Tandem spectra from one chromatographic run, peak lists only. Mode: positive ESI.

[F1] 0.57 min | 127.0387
81.068 , 33 | 83.049 , 31 | 84.959 , 334 | 109.060 , 47 | 120.955 , 51
120.978 , 37 | 127.039 , 1000

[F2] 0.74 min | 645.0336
172.091 , 658 | 181.982 , 512 | 195.961 , 561 | 234.996 , 634 | 242.062 , 585
261.005 , 439 | 270.932 , 463 | 288.990 , 829 | 319.931 , 561 | 331.101 , 1000
354.954 , 463 | 372.870 , 610 | 391.973 , 658 | 396.680 , 756 | 399.077 , 488
414.355 , 634 | 460.984 , 561 | 468.963 , 927 | 481.994 , 634 | 530.331 , 781
540.787 , 488 | 603.009 , 561

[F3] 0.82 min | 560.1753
83.084 , 48 | 122.094 , 310 | 199.092 , 55 | 202.051 , 1000 | 203.054 , 66
220.062 , 363 | 301.158 , 43 | 381.113 , 332 | 382.118 , 49

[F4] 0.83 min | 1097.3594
122.094 , 43 | 197.097 , 129 | 202.051 , 1000 | 203.054 , 59 | 204.050 , 45
220.062 , 161 | 381.113 , 843 | 382.116 , 132 | 383.108 , 93 | 560.174 , 587
561.175 , 142 | 562.174 , 51 | 739.235 , 140 | 740.238 , 51 | 741.214 , 60

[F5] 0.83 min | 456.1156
83.086 , 214 | 135.938 , 230 | 152.963 , 201 | 153.945 , 343 | 170.973 , 591
171.955 , 204 | 188.984 , 371 | 189.973 , 198 | 190.980 , 154 | 206.998 , 358
238.056 , 145 | 250.932 , 126 | 268.942 , 657 | 272.050 , 233 | 284.913 , 211
314.075 , 157 | 351.020 , 594 | 433.097 , 1000 | 434.099 , 248 | 435.090 , 245
451.115 , 349 | 456.116 , 113

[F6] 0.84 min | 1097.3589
122.095 , 76 | 197.096 , 104 | 202.052 , 1000 | 203.054 , 102 | 220.062 , 246
376.158 , 41 | 381.112 , 892 | 382.114 , 153 | 383.105 , 71 | 560.177 , 532
561.172 , 125 | 562.172 , 105 | 739.239 , 106 | 740.235 , 41 | 741.226 , 44

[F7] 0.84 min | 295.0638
75.022 , 77 | 83.085 , 80 | 95.078 , 72 | 123.021 , 69 | 173.945 , 74
173.971 , 96 | 182.097 , 52 | 188.041 , 61 | 218.018 , 58 | 225.011 , 66
233.088 , 58 | 236.026 , 154 | 243.208 , 52 | 248.999 , 58 | 254.035 , 336
272.051 , 1000 | 273.054 , 185 | 280.786 , 66 | 290.057 , 611 | 291.068 , 91
293.140 , 55 | 295.064 , 317

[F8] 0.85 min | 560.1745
83.086 , 89 | 122.095 , 225 | 197.096 , 113 | 199.090 , 42 | 202.023 , 71
202.051 , 1000 | 203.056 , 78 | 220.062 , 406 | 305.035 , 53 | 381.111 , 381
382.122 , 56 | 383.107 , 63 | 387.110 , 74

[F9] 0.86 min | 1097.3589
197.095 , 170 | 202.051 , 938 | 203.053 , 72 | 204.047 , 47 | 220.062 , 161
376.162 , 59 | 381.112 , 1000 | 382.115 , 118 | 383.109 , 72 | 560.176 , 838
561.178 , 175 | 562.170 , 42 | 739.238 , 217 | 740.247 , 81 | 741.230 , 67

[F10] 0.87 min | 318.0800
98.094 , 118 | 150.065 , 97 | 153.948 , 114 | 170.025 , 122 | 171.959 , 182
171.986 , 58 | 172.036 , 101 | 186.021 , 83 | 189.968 , 75 | 213.055 , 141
216.000 , 83 | 254.038 , 319 | 272.049 , 1000 | 273.051 , 108 | 277.046 , 62
290.060 , 406 | 291.066 , 60 | 292.056 , 75 | 293.023 , 219 | 295.063 , 613
311.043 , 155 | 313.076 , 431

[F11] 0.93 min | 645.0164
145.095 , 225 | 191.045 , 141 | 258.119 , 211 | 268.752 , 176 | 270.924 , 148
286.052 , 141 | 308.961 , 162 | 328.083 , 190 | 342.893 , 155 | 343.073 , 261
343.869 , 218 | 485.084 , 331 | 491.667 , 141 | 522.560 , 225 | 541.472 , 211
547.125 , 204 | 550.094 , 169 | 571.657 , 218 | 585.974 , 232 | 586.046 , 155
630.677 , 190 | 645.012 , 1000

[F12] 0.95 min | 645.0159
179.023 , 531 | 184.001 , 531 | 312.969 , 837 | 372.905 , 388 | 381.081 , 469
381.908 , 572 | 425.840 , 388 | 437.724 , 613 | 456.938 , 1000 | 472.483 , 469
479.988 , 572 | 486.451 , 551 | 500.129 , 613 | 527.111 , 429 | 528.038 , 490
536.340 , 490 | 543.488 , 837 | 570.599 , 572 | 581.439 , 674 | 588.666 , 735
622.987 , 469 | 645.014 , 714

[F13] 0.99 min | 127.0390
84.046 , 33 | 84.960 , 321 | 100.025 , 53 | 102.970 , 31 | 110.060 , 35
111.080 , 45 | 127.039 , 1000

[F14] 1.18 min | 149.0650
84.960 , 406 | 97.027 , 187 | 104.985 , 227 | 105.032 , 1000 | 130.009 , 250
130.081 , 195 | 132.019 , 156 | 138.034 , 125 | 146.058 , 312

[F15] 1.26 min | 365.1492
132.083 , 600 | 203.054 , 360 | 207.019 , 340 | 211.095 , 340 | 233.145 , 560
234.128 , 380 | 253.254 , 1000 | 256.006 , 380 | 261.039 , 540 | 262.924 , 340
263.050 , 360 | 270.845 , 460 | 276.173 , 460 | 278.899 , 420 | 280.987 , 580
296.051 , 420 | 298.059 , 460 | 313.881 , 700 | 322.033 , 420 | 353.062 , 440
356.923 , 420 | 363.175 , 720

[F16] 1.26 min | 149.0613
78.997 , 46 | 84.958 , 82 | 91.053 , 54 | 105.034 , 356 | 114.025 , 77
116.995 , 41 | 121.099 , 49 | 122.019 , 101 | 128.028 , 59 | 132.009 , 57
132.102 , 85 | 149.060 , 1000

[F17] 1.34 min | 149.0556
86.996 , 259 | 95.052 , 250 | 99.005 , 491 | 105.034 , 1000 | 125.041 , 268
128.021 , 278 | 129.141 , 241 | 132.000 , 204 | 145.988 , 250

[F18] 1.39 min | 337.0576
140.895 , 464 | 164.874 , 512 | 191.018 , 610 | 209.029 , 610 | 277.908 , 537
281.779 , 1000 | 291.966 , 902 | 311.769 , 488 | 312.893 , 390 | 331.197 , 464
335.137 , 854 | 335.192 , 610

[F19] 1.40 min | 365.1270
188.042 , 1000 | 230.962 , 818 | 243.101 , 485 | 250.913 , 636 | 257.951 , 636
294.996 , 515 | 298.864 , 576 | 312.973 , 667 | 317.132 , 697 | 332.192 , 546
347.260 , 818 | 357.235 , 788 | 363.068 , 758 | 363.185 , 849

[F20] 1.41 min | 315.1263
105.032 , 117 | 149.060 , 1000 | 150.064 , 113 | 214.925 , 52 | 243.054 , 41
273.122 , 43

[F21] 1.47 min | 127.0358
83.085 , 71 | 84.046 , 50 | 84.959 , 430 | 102.971 , 129 | 110.061 , 166
127.037 , 1000

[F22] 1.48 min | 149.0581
75.027 , 43 | 88.014 , 38 | 95.085 , 56 | 105.033 , 159 | 110.013 , 45
118.013 , 79 | 125.955 , 66 | 130.007 , 45 | 130.057 , 53 | 131.999 , 130
149.058 , 1000

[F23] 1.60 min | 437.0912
162.057 , 100 | 194.025 , 76 | 212.039 , 68 | 212.955 , 60 | 220.029 , 60
224.036 , 65 | 230.040 , 1000 | 231.047 , 98 | 236.038 , 79 | 238.045 , 100
248.921 , 76 | 263.076 , 60 | 264.023 , 95 | 282.035 , 57 | 305.023 , 108
308.019 , 65 | 331.059 , 130 | 363.045 , 60 | 379.989 , 57 | 392.926 , 73
396.949 , 54 | 406.951 , 57

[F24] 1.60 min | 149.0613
86.993 , 55 | 93.070 , 64 | 97.986 , 70 | 105.034 , 159 | 107.018 , 70
144.972 , 49 | 149.061 , 1000

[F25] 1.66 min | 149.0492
77.005 , 129 | 91.052 , 156 | 105.032 , 1000 | 105.078 , 201 | 116.037 , 279
117.999 , 140 | 122.020 , 207 | 126.996 , 129 | 130.010 , 106 | 130.084 , 112
132.005 , 352 | 137.027 , 140 | 147.004 , 129

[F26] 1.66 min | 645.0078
164.958 , 286 | 238.000 , 183 | 245.048 , 183 | 333.169 , 190 | 338.084 , 206
371.009 , 143 | 455.919 , 214 | 468.024 , 333 | 470.296 , 270 | 506.981 , 151
508.979 , 214 | 515.729 , 175 | 518.115 , 214 | 521.932 , 222 | 524.998 , 183
532.986 , 246 | 552.347 , 206 | 555.010 , 151 | 560.526 , 214 | 576.498 , 198
581.932 , 214 | 645.017 , 1000

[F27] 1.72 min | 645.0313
140.977 , 750 | 206.968 , 525 | 222.031 , 700 | 291.124 , 950 | 300.929 , 750
312.998 , 600 | 336.053 , 650 | 378.951 , 725 | 412.431 , 1000 | 441.925 , 675
479.945 , 500 | 502.926 , 925 | 506.824 , 650 | 538.482 , 700 | 542.282 , 550
576.941 , 825 | 581.323 , 700 | 581.929 , 800 | 606.999 , 575 | 621.825 , 950
623.041 , 800 | 641.502 , 675

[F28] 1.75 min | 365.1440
195.035 , 583 | 239.950 , 667 | 266.887 , 722 | 281.979 , 667 | 288.260 , 528
288.831 , 500 | 299.104 , 750 | 306.938 , 500 | 316.890 , 500 | 317.976 , 806
323.946 , 1000 | 330.250 , 472 | 357.233 , 833

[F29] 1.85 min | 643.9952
105.031 , 248 | 196.895 , 147 | 337.205 , 140 | 355.828 , 140 | 375.066 , 197
431.023 , 178 | 437.407 , 140 | 448.860 , 147 | 454.010 , 159 | 454.223 , 140
474.116 , 217 | 498.920 , 197 | 506.092 , 236 | 530.641 , 147 | 546.132 , 147
568.977 , 178 | 573.863 , 147 | 585.903 , 191 | 593.871 , 274 | 595.951 , 178
602.017 , 452 | 641.002 , 1000

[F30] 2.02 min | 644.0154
242.047 , 42 | 337.095 , 39 | 375.966 , 39 | 396.475 , 40 | 427.299 , 46
430.098 , 40 | 431.852 , 44 | 449.353 , 46 | 462.110 , 44 | 465.939 , 70
474.989 , 42 | 492.961 , 55 | 521.969 , 55 | 537.903 , 46 | 542.280 , 53
553.105 , 48 | 564.927 , 44 | 602.027 , 55 | 616.598 , 46 | 624.728 , 42
641.016 , 81 | 644.017 , 1000

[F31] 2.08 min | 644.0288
103.087 , 788 | 135.005 , 878 | 232.094 , 757 | 263.974 , 788 | 273.122 , 697
288.045 , 788 | 309.954 , 727 | 311.082 , 757 | 329.134 , 909 | 349.904 , 1000
359.687 , 939 | 368.752 , 697 | 374.951 , 697 | 381.422 , 697 | 434.177 , 818
453.203 , 697 | 506.824 , 697 | 513.561 , 848 | 538.993 , 667 | 624.288 , 727
641.011 , 1000 | 641.285 , 667

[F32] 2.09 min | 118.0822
116.971 , 41 | 118.066 , 181 | 118.086 , 1000 | 118.122 , 48

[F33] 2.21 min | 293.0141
123.068 , 63 | 193.139 , 45 | 232.096 , 48 | 257.104 , 43 | 258.110 , 67
261.101 , 171 | 262.099 , 50 | 275.120 , 94 | 291.103 , 56 | 291.146 , 1000
293.017 , 527

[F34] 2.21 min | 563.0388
167.030 , 73 | 205.017 , 113 | 257.778 , 95 | 258.115 , 116 | 274.033 , 80
285.061 , 83 | 291.161 , 104 | 293.015 , 1000 | 294.012 , 144 | 295.007 , 156
311.980 , 98 | 346.992 , 80 | 361.374 , 125 | 363.003 , 116 | 409.732 , 76
423.990 , 76 | 454.526 , 113 | 474.458 , 116 | 481.128 , 80 | 500.974 , 101
525.311 , 80 | 561.321 , 168

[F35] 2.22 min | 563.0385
149.055 , 71 | 157.009 , 57 | 261.084 , 59 | 271.025 , 90 | 272.001 , 90
293.013 , 1000 | 294.016 , 154 | 302.142 , 78 | 311.028 , 81 | 331.957 , 59
335.981 , 57 | 340.995 , 62 | 345.011 , 140 | 351.423 , 64 | 363.008 , 62
363.414 , 81 | 443.194 , 59 | 444.677 , 90 | 509.424 , 66 | 524.943 , 69
561.076 , 64 | 561.260 , 76

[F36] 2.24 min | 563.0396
100.076 , 91 | 145.032 , 78 | 189.038 , 66 | 202.007 , 61 | 251.284 , 78
265.123 , 66 | 290.005 , 91 | 291.147 , 83 | 293.013 , 1000 | 294.018 , 196
310.991 , 61 | 311.027 , 78 | 325.107 , 61 | 345.001 , 66 | 374.888 , 74
387.007 , 71 | 407.330 , 78 | 430.917 , 78 | 455.033 , 78 | 498.468 , 61
535.018 , 61 | 542.716 , 71

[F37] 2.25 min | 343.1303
163.075 , 129 | 181.877 , 34 | 187.096 , 28 | 187.146 , 30 | 208.066 , 41
220.962 , 29 | 246.862 , 28 | 271.032 , 29 | 278.966 , 33 | 285.977 , 45
286.033 , 30 | 296.195 , 34 | 299.014 , 39 | 299.048 , 38 | 301.104 , 39
305.039 , 39 | 313.014 , 28 | 333.968 , 29 | 339.197 , 33 | 341.162 , 29
341.211 , 33 | 343.132 , 1000

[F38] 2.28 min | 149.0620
105.034 , 182 | 128.025 , 96 | 130.032 , 69 | 149.059 , 1000

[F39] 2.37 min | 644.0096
177.020 , 69 | 223.023 , 71 | 241.032 , 100 | 251.006 , 83 | 252.016 , 91
263.163 , 106 | 340.213 , 97 | 346.986 , 80 | 353.018 , 94 | 362.017 , 74
396.978 , 71 | 403.173 , 63 | 430.050 , 91 | 437.038 , 69 | 449.451 , 66
459.051 , 66 | 505.721 , 106 | 597.962 , 69 | 598.140 , 66 | 613.029 , 71
624.214 , 77 | 644.008 , 1000

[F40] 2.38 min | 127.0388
83.084 , 97 | 84.046 , 78 | 84.958 , 75 | 109.047 , 107 | 127.039 , 1000

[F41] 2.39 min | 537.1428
187.008 , 111 | 205.018 , 246 | 223.028 , 536 | 241.039 , 1000 | 242.042 , 113
259.051 , 119 | 371.081 , 521 | 372.084 , 81 | 389.089 , 620 | 390.098 , 123

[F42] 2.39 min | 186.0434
91.053 , 48 | 93.070 , 43 | 104.056 , 109 | 105.927 , 57 | 107.049 , 302
121.065 , 1000 | 122.069 , 72 | 126.090 , 54 | 130.030 , 63 | 130.061 , 45
132.996 , 43 | 143.992 , 47 | 149.058 , 708 | 150.065 , 177 | 151.001 , 57
162.013 , 52 | 163.939 , 48 | 177.033 , 150 | 181.953 , 45 | 186.046 , 70

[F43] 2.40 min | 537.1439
187.007 , 101 | 205.018 , 377 | 206.024 , 46 | 223.028 , 852 | 224.035 , 91
241.039 , 1000 | 242.040 , 152 | 259.050 , 193 | 371.081 , 685 | 372.083 , 221
389.090 , 877 | 390.096 , 202 | 391.094 , 60

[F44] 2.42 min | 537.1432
111.066 , 68 | 187.008 , 204 | 205.017 , 165 | 209.038 , 49 | 223.026 , 884
224.029 , 162 | 225.026 , 60 | 241.038 , 1000 | 242.043 , 181 | 259.049 , 191
260.051 , 60 | 282.079 , 62 | 288.051 , 62 | 322.004 , 56 | 371.040 , 60
371.081 , 403 | 389.090 , 944 | 390.095 , 214 | 435.064 , 66 | 447.892 , 62
478.029 , 49 | 535.075 , 62

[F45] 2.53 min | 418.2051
122.060 , 49 | 123.045 , 345 | 156.015 , 69 | 165.056 , 379 | 235.146 , 99
236.130 , 1000 | 237.136 , 139 | 249.070 , 68 | 252.976 , 42 | 253.120 , 85
253.155 , 712 | 254.155 , 216 | 310.009 , 43 | 365.873 , 46 | 399.163 , 40
399.193 , 65 | 418.203 , 310

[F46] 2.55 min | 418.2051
110.984 , 80 | 123.043 , 404 | 124.046 , 137 | 137.061 , 95 | 164.062 , 85
165.054 , 277 | 166.056 , 62 | 167.019 , 75 | 184.944 , 67 | 193.076 , 62
198.965 , 107 | 199.108 , 62 | 236.128 , 1000 | 245.084 , 72 | 253.155 , 628
254.160 , 272 | 255.162 , 65 | 298.042 , 75 | 325.357 , 60 | 339.225 , 62
358.953 , 77 | 418.208 , 406

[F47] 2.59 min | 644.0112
197.138 , 77 | 213.987 , 82 | 237.086 , 75 | 274.921 , 66 | 341.124 , 56
349.841 , 59 | 390.881 , 56 | 393.839 , 66 | 436.856 , 56 | 455.032 , 68
467.518 , 91 | 469.972 , 66 | 478.252 , 56 | 521.159 , 63 | 534.603 , 77
542.004 , 75 | 543.263 , 61 | 546.424 , 117 | 602.048 , 75 | 607.086 , 56
622.027 , 131 | 644.012 , 1000

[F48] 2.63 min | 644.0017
102.057 , 72 | 225.063 , 55 | 238.036 , 62 | 337.824 , 60 | 349.085 , 70
380.103 , 70 | 391.910 , 84 | 413.164 , 72 | 427.525 , 77 | 433.459 , 60
443.294 , 65 | 445.898 , 65 | 477.998 , 77 | 486.543 , 82 | 510.274 , 89
534.663 , 60 | 538.363 , 82 | 548.986 , 58 | 564.173 , 55 | 585.824 , 60
625.163 , 58 | 644.010 , 1000

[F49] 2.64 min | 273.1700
110.071 , 84 | 152.085 , 74 | 157.011 , 60 | 158.013 , 70 | 161.989 , 84
188.056 , 87 | 201.115 , 60 | 221.037 , 57 | 223.087 , 80 | 229.806 , 57
234.030 , 67 | 237.067 , 77 | 247.113 , 60 | 254.253 , 100 | 258.143 , 70
263.107 , 64 | 267.014 , 97 | 269.071 , 70 | 270.276 , 94 | 271.119 , 60
273.166 , 1000

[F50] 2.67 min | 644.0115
309.948 , 561 | 319.128 , 488 | 328.140 , 586 | 349.056 , 659 | 365.122 , 854
370.850 , 683 | 386.009 , 683 | 418.956 , 927 | 429.116 , 610 | 440.517 , 586
458.009 , 634 | 465.860 , 512 | 477.208 , 561 | 482.404 , 829 | 495.241 , 586
503.001 , 512 | 548.980 , 561 | 572.055 , 707 | 598.148 , 781 | 628.146 , 561
631.148 , 1000 | 640.389 , 537

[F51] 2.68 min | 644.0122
87.044 , 69 | 229.102 , 58 | 244.051 , 61 | 308.133 , 74 | 355.219 , 63
407.338 , 63 | 453.998 , 87 | 462.934 , 76 | 466.062 , 63 | 478.087 , 69
519.412 , 76 | 525.631 , 63 | 526.040 , 69 | 526.514 , 65 | 529.999 , 69
547.531 , 74 | 563.953 , 63 | 572.380 , 65 | 602.024 , 65 | 622.016 , 63
641.493 , 69 | 644.012 , 1000

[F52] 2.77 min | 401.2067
99.972 , 88 | 115.956 , 114 | 123.044 , 112 | 136.008 , 75 | 139.122 , 68
177.023 , 85 | 207.070 , 85 | 219.071 , 73 | 220.131 , 224 | 231.995 , 80
236.134 , 255 | 253.150 , 156 | 280.105 , 68 | 285.039 , 88 | 311.083 , 71
315.072 , 73 | 326.982 , 73 | 342.383 , 78 | 357.004 , 90 | 399.083 , 168
399.306 , 158 | 401.203 , 1000

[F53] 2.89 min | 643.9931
243.100 , 380 | 251.062 , 366 | 269.943 , 380 | 316.957 , 352 | 329.174 , 1000
363.013 , 451 | 383.675 , 352 | 401.000 , 366 | 427.874 , 465 | 458.880 , 451
470.919 , 437 | 488.306 , 366 | 507.162 , 380 | 520.658 , 409 | 538.983 , 394
548.548 , 338 | 562.151 , 352 | 592.920 , 451 | 603.311 , 409 | 619.077 , 338
635.999 , 394 | 641.501 , 366

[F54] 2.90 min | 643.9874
239.767 , 510 | 285.116 , 510 | 305.123 , 469 | 329.164 , 571 | 337.105 , 1000
377.831 , 510 | 384.335 , 653 | 400.068 , 612 | 408.125 , 694 | 432.210 , 530
446.031 , 612 | 471.035 , 612 | 483.075 , 530 | 514.110 , 510 | 565.553 , 530
576.829 , 490 | 600.475 , 653 | 601.913 , 694 | 602.025 , 530 | 631.283 , 755
640.808 , 551 | 640.995 , 918

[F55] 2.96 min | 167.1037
82.027 , 61 | 84.960 , 1000 | 88.954 , 78 | 102.969 , 220 | 117.057 , 55
120.089 , 67 | 121.074 , 64 | 124.083 , 61 | 125.075 , 165 | 125.987 , 46
142.975 , 55 | 143.998 , 180 | 144.017 , 78 | 162.005 , 241 | 167.106 , 125

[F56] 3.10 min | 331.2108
77.017 , 91 | 97.049 , 67 | 134.012 , 62 | 143.994 , 75 | 149.011 , 67
149.060 , 1000 | 156.014 , 83 | 163.031 , 73 | 177.027 , 78 | 211.987 , 59
223.047 , 83 | 229.147 , 89 | 233.075 , 91 | 252.119 , 67 | 254.191 , 78
267.099 , 73 | 289.113 , 59 | 291.140 , 83 | 293.986 , 59 | 297.239 , 105
310.046 , 65 | 331.212 , 613

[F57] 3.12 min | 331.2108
86.097 , 81 | 120.082 , 68 | 148.905 , 65 | 148.999 , 68 | 149.061 , 1000
150.060 , 161 | 170.980 , 71 | 192.963 , 103 | 207.118 , 68 | 219.032 , 58
239.238 , 71 | 256.983 , 71 | 273.052 , 65 | 295.962 , 77 | 308.093 , 61
311.114 , 77 | 313.216 , 81 | 313.822 , 113 | 327.156 , 77 | 329.153 , 71
329.196 , 394 | 331.209 , 955

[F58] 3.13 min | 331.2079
97.064 , 38 | 110.064 , 52 | 122.063 , 39 | 137.094 , 41 | 149.060 , 715
151.001 , 47 | 158.927 , 41 | 167.044 , 54 | 185.132 , 38 | 191.012 , 38
201.053 , 38 | 219.000 , 52 | 219.089 , 41 | 263.078 , 38 | 280.033 , 38
285.093 , 50 | 286.303 , 54 | 302.944 , 56 | 315.171 , 50 | 329.165 , 70
329.199 , 70 | 331.209 , 1000

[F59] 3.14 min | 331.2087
105.032 , 18 | 138.859 , 32 | 149.060 , 341 | 150.064 , 35 | 153.019 , 18
170.075 , 21 | 176.042 , 25 | 182.052 , 18 | 210.977 , 31 | 225.094 , 17
226.061 , 27 | 236.130 , 21 | 237.049 , 20 | 256.153 , 18 | 260.189 , 18
265.911 , 21 | 270.280 , 17 | 286.930 , 27 | 288.929 , 22 | 327.153 , 21
329.201 , 83 | 331.209 , 1000

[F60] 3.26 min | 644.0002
184.101 , 500 | 230.149 , 311 | 242.070 , 338 | 310.112 , 460 | 323.392 , 338
337.111 , 1000 | 373.093 , 432 | 400.126 , 351 | 402.982 , 405 | 406.890 , 351
419.095 , 446 | 428.220 , 392 | 432.498 , 378 | 449.917 , 392 | 458.163 , 351
486.709 , 392 | 505.114 , 365 | 549.379 , 365 | 618.381 , 581 | 640.976 , 365
641.358 , 365 | 642.297 , 432

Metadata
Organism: Homo sapiens
MS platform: impact
Preparation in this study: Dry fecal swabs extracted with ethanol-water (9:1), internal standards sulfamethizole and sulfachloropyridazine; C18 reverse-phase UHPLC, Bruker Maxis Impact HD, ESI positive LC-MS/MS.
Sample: time: day 18; method: C18 reverse phase, ESI positive, Maxis Impact HD; clinical group: healthy; extract: ethanol-water (9:1); material: feces
Data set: Malawi Legume Study
